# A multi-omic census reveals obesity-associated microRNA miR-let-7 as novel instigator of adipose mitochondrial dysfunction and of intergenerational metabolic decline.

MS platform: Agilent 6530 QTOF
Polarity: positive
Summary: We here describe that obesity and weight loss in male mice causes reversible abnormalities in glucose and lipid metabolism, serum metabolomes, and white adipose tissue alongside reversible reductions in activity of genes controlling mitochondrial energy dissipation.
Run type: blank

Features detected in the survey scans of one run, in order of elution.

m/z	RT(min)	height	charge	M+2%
929.261	5.06	1.7e3	-	-
381.190	5.06	1.6e3	-	-
103.055	5.06	9.2e2	-	-
93.070	5.06	7.4e2	-	-
953.242	5.06	2.4e3	-	-
670.233	5.06	2.1e3	2	-
239.565	5.06	1.4e3	-	-
972.262	5.06	1.3e3	-	-
572.254	5.06	1.3e3	-	-
246.554	5.06	9.5e2	-	-
506.102	5.06	9.4e2	-	-
244.550	5.06	8.7e2	-	-
484.140	5.07	3.0e3	-	-
247.553	5.07	2.6e3	-	-
213.183	5.07	1.9e3	-	-
195.174	5.07	1.6e3	-	-
607.212	5.07	1.2e3	1	-
563.182	5.07	1.2e3	-	-
943.281	5.08	2.9e3	1	21
609.207	5.08	1.9e3	1	-
81.070	5.08	1.5e3	-	-
578.232	5.08	1.1e3	-	-
184.987	5.08	8.0e2	-	-
585.232	5.08	7.7e2	-	-
195.995	5.08	7.7e2	-	-
499.110	5.08	3.1e3	-	-
675.216	5.08	2.0e3	-	-
653.231	5.08	1.6e3	1	-
561.084	5.08	1.3e3	-	-
719.244	5.09	1.8e3	-	-
602.256	5.09	1.2e3	-	-
634.303	5.09	1.2e3	-	-
110.009	5.09	9.2e2	-	-
130.047	5.09	7.9e2	-	-
981.299	5.09	2.3e3	-	-
967.334	5.09	1.9e3	-	-
100.155	5.09	7.2e2	-	-
453.169	5.10	3.3e3	-	-
475.168	5.10	2.5e3	-	-
144.036	5.10	7.5e2	-	-
